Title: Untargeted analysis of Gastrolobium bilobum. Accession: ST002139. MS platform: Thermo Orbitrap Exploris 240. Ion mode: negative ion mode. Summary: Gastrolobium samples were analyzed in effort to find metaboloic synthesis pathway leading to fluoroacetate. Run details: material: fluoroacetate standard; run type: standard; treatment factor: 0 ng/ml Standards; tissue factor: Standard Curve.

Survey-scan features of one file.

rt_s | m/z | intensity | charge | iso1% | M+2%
190 | 114.9899 | 2.5e4 | - | - | -
191 | 163.9288 | 2.9e4 | - | - | -
191 | 187.9418 | 2.8e4 | - | - | -
191 | 264.8817 | 5.4e4 | - | - | -
191 | 232.9320 | 2.8e4 | - | - | -
191 | 87.0087 | 1.2e5 | - | - | -
191 | 234.7615 | 3.3e4 | - | - | -
191 | 147.0187 | 2.5e4 | - | - | -
191 | 327.9061 | 3.4e4 | - | - | -
191 | 200.9864 | 2.7e4 | - | - | -
191 | 310.9310 | 1.0e5 | - | - | -
191 | 256.9206 | 5.3e4 | - | - | -
191 | 174.0019 | 3.0e4 | - | - | -
191 | 227.0548 | 6.5e4 | - | - | -
191 | 226.9660 | 3.5e4 | - | - | -
191 | 68.9959 | 1.0e5 | - | - | -
191 | 183.0028 | 3.4e4 | - | - | -
192 | 96.0203 | 4.5e4 | - | - | -
192 | 135.0425 | 4.4e4 | - | - | -
192 | 400.8568 | 3.6e4 | - | - | -
192 | 230.7666 | 2.6e4 | - | - | -
192 | 530.8657 | 3.6e4 | - | - | -
192 | 194.9886 | 4.8e4 | - | - | -
192 | 332.8695 | 7.1e4 | - | - | -
192 | 395.8936 | 3.7e4 | - | - | -
192 | 153.9000 | 3.0e4 | - | - | -
192 | 191.0198 | 2.8e4 | - | - | -
192 | 260.9164 | 2.7e4 | - | - | -
192 | 378.9184 | 7.1e4 | - | - | -
192 | 146.9235 | 2.7e4 | - | - | -
193 | 410.8648 | 4.2e4 | - | - | -
193 | 230.9559 | 4.2e4 | - | - | -
193 | 108.9355 | 2.8e4 | - | - | -
193 | 164.9571 | 6.0e4 | - | - | -
193 | 182.9774 | 7.2e4 | - | - | -
193 | 182.9992 | 7.0e4 | - | - | -
193 | 138.9068 | 2.9e4 | - | - | -
193 | 271.1664 | 3.2e4 | - | - | -
193 | 470.8380 | 3.0e4 | - | - | -
194 | 114.9898 | 4.1e4 | - | - | -
194 | 259.9186 | 3.2e4 | - | - | -
194 | 144.9919 | 2.7e4 | - | - | -
194 | 178.8152 | 3.3e4 | - | - | -
194 | 164.9276 | 3.0e4 | - | - | -
194 | 392.8957 | 2.7e4 | - | - | -
194 | 262.9761 | 2.5e4 | - | - | -
194 | 184.9844 | 3.8e4 | - | - | -
194 | 182.9782 | 6.8e4 | - | - | -
194 | 163.9858 | 3.7e4 | - | - | -
194 | 452.9228 | 3.2e4 | - | - | -
195 | 145.0394 | 2.9e4 | - | - | -
195 | 148.9703 | 2.7e4 | - | - | -
195 | 161.0455 | 3.9e4 | - | - | -
195 | 250.8840 | 3.3e4 | - | - | -
195 | 68.9958 | 6.2e4 | - | - | -
195 | 142.9818 | 3.0e4 | - | - | -
195 | 199.0068 | 2.7e4 | - | - | -
195 | 190.8884 | 2.6e4 | - | - | -
195 | 452.8495 | 2.6e4 | - | - | -
195 | 400.8568 | 3.6e4 | - | - | -
195 | 174.8649 | 3.0e4 | - | - | -
195 | 316.8746 | 1.1e5 | - | - | -
195 | 182.9992 | 6.3e4 | - | - | -
195 | 159.8868 | 4.0e4 | - | - | -
195 | 79.0176 | 5.1e4 | - | - | -
195 | 162.8935 | 2.8e4 | - | - | -
195 | 106.0284 | 2.5e4 | - | - | -
196 | 395.8934 | 3.9e4 | - | - | -
196 | 144.9433 | 2.9e4 | - | - | -
196 | 75.0087 | 1.4e5 | - | - | -
196 | 68.9958 | 9.6e4 | - | - | -
196 | 191.8551 | 2.5e4 | - | - | -
196 | 232.9445 | 6.0e4 | - | - | -
196 | 384.8620 | 1.0e5 | - | - | -
196 | 232.7638 | 3.8e4 | - | - | -
196 | 308.9159 | 2.5e4 | - | - | -
196 | 240.9286 | 2.5e4 | - | - | -
196 | 227.0595 | 5.6e4 | - | - | -
196 | 530.8654 | 3.4e4 | - | - | -
197 | 155.8742 | 1.3e5 | - | - | -
197 | 259.9186 | 4.0e4 | - | - | -
197 | 182.9779 | 6.5e4 | - | - | -
197 | 386.8578 | 4.0e4 | - | - | -
197 | 322.9143 | 2.8e4 | - | - | -
197 | 88.0040 | 4.1e4 | - | - | -
197 | 250.8841 | 2.7e4 | - | - | -
197 | 68.9958 | 7.6e4 | - | - | -
197 | 410.8646 | 3.9e4 | - | - | -
197 | 148.9701 | 2.4e4 | - | - | -
197 | 68.0016 | 1.1e5 | - | - | -
197 | 177.0922 | 3.2e4 | - | - | -
197 | 226.9661 | 3.1e4 | - | - | -
197 | 191.0198 | 3.0e4 | - | - | -
198 | 82.0286 | 2.6e4 | - | - | -
198 | 114.9899 | 2.7e4 | - | - | -
198 | 84.9907 | 2.7e4 | - | - | -
198 | 271.1666 | 2.4e4 | - | - | -
198 | 203.0752 | 2.7e4 | - | - | -
198 | 234.7615 | 2.6e4 | - | - | -
198 | 489.8239 | 2.5e4 | - | - | -
198 | 479.8683 | 3.0e4 | - | - | -
198 | 297.1532 | 3.0e4 | - | - | -
199 | 232.7638 | 3.1e4 | - | - | -
199 | 462.8783 | 9.2e4 | - | - | -
199 | 404.8462 | 5.4e4 | - | - | -
199 | 401.8522 | 2.8e4 | - | - | -
199 | 82.9719 | 4.2e4 | - | - | -
199 | 194.9243 | 3.0e4 | - | - | -
199 | 262.9760 | 2.4e4 | - | - | -
199 | 68.9958 | 8.1e4 | - | - | -
199 | 530.8658 | 4.8e4 | - | - | -
199 | 226.8014 | 3.4e4 | - | - | -
199 | 318.8722 | 4.1e4 | - | - | -
199 | 200.9864 | 3.0e4 | - | - | -
199 | 203.0738 | 3.0e4 | - | - | -
200 | 249.9639 | 3.5e4 | - | - | -
200 | 520.9100 | 3.0e4 | - | - | -
200 | 275.9061 | 7.5e4 | - | - | -
200 | 191.9462 | 3.3e4 | - | - | -
200 | 160.0377 | 3.2e4 | - | - | -
200 | 191.8552 | 2.7e4 | - | - | -
200 | 145.0394 | 2.5e4 | - | - | -
200 | 159.8869 | 3.2e4 | - | - | -
200 | 237.8712 | 4.1e4 | - | - | -
200 | 293.1761 | 3.8e4 | - | - | -
200 | 322.9139 | 2.8e4 | - | - | -
200 | 343.8935 | 7.0e4 | - | - | -
200 | 411.8810 | 6.7e4 | - | - | -
200 | 436.8787 | 5.0e4 | - | - | -
201 | 316.9480 | 2.3e5 | - | - | -
201 | 157.8718 | 6.1e4 | - | - | -
201 | 182.9803 | 4.2e4 | - | - | -
201 | 191.9322 | 3.4e4 | - | - | -
201 | 96.0203 | 2.8e4 | - | - | -
201 | 395.8932 | 4.1e4 | - | - | -
201 | 398.7941 | 2.5e4 | - | - | -
201 | 262.9761 | 3.7e4 | - | - | -
201 | 323.9094 | 3.2e4 | - | - | -
201 | 254.9264 | 4.7e4 | - | - | -
201 | 224.9085 | 3.2e4 | - | - | -
201 | 327.9060 | 2.9e4 | - | - | -
201 | 410.8643 | 3.2e4 | - | - | -
201 | 324.9080 | 3.1e4 | - | - | -
202 | 238.8701 | 4.4e4 | - | - | -
202 | 96.0203 | 3.3e4 | - | - | -
202 | 160.0378 | 3.3e4 | - | - | -
202 | 236.8704 | 2.6e4 | - | - | -
202 | 479.8687 | 3.5e4 | - | - | -
202 | 452.8500 | 3.4e4 | - | - | -
202 | 259.9188 | 2.7e4 | - | - | -
202 | 178.8152 | 2.6e4 | - | - | -
202 | 157.0118 | 4.2e4 | - | - | -
202 | 191.8553 | 3.6e4 | - | - | -
202 | 200.9863 | 3.0e4 | - | - | -
202 | 388.8744 | 2.4e4 | - | - | -
202 | 452.9229 | 5.9e4 | - | - | -
202 | 236.8305 | 3.0e4 | - | - | -
202 | 184.9843 | 2.5e4 | - | - | -
202 | 174.0020 | 5.8e4 | - | - | -
202 | 362.8749 | 2.6e4 | - | - | -
202 | 256.9207 | 2.4e4 | - | - | -
202 | 135.0425 | 5.6e4 | - | - | -
202 | 118.0159 | 2.8e4 | - | - | -
202 | 322.9138 | 2.7e4 | - | - | -
202 | 401.8522 | 2.4e4 | - | - | -
202 | 68.9958 | 8.6e4 | - | - | -
203 | 164.8361 | 1.0e5 | - | - | -
203 | 332.9218 | 4.7e4 | - | - | -
203 | 203.0741 | 2.8e4 | - | - | -
203 | 182.9846 | 9.5e4 | - | - | -
203 | 306.9192 | 8.7e4 | - | - | -
203 | 104.9539 | 5.1e4 | - | - | -
203 | 144.9774 | 3.8e4 | - | - | -
203 | 144.9918 | 3.4e4 | - | - | -
203 | 82.0285 | 3.3e4 | - | - | -
203 | 224.9992 | 2.7e4 | - | - | -
203 | 335.8909 | 2.7e4 | - | - | -
203 | 374.9066 | 6.2e4 | - | - | -
203 | 80.0016 | 4.5e4 | - | - | -
203 | 308.9162 | 3.6e4 | - | - | -
203 | 264.9345 | 3.5e4 | - | - | -
203 | 174.8649 | 2.4e4 | - | - | -
203 | 333.9382 | 9.4e4 | - | - | -
203 | 234.8721 | 4.0e4 | - | - | -
203 | 226.8012 | 3.1e4 | - | - | -
204 | 68.9957 | 8.7e4 | - | - | -
204 | 191.9463 | 2.6e4 | - | - | -
204 | 63.9926 | 2.6e4 | - | - | -
204 | 391.8966 | 2.4e4 | - | - | -
204 | 182.9991 | 3.5e4 | - | - | -
204 | 142.9818 | 4.5e4 | - | - | -
204 | 240.9288 | 3.7e4 | - | - | -
204 | 117.9286 | 2.5e4 | - | - | -
205 | 160.8420 | 2.8e5 | - | - | -
205 | 134.0346 | 2.6e4 | - | - | -
205 | 384.9354 | 1.1e5 | - | - | -
205 | 68.9958 | 9.4e4 | - | - | -
205 | 191.8552 | 3.6e4 | - | - | -
205 | 199.8868 | 3.5e4 | - | - | -
205 | 464.8792 | 3.0e4 | - | - | -
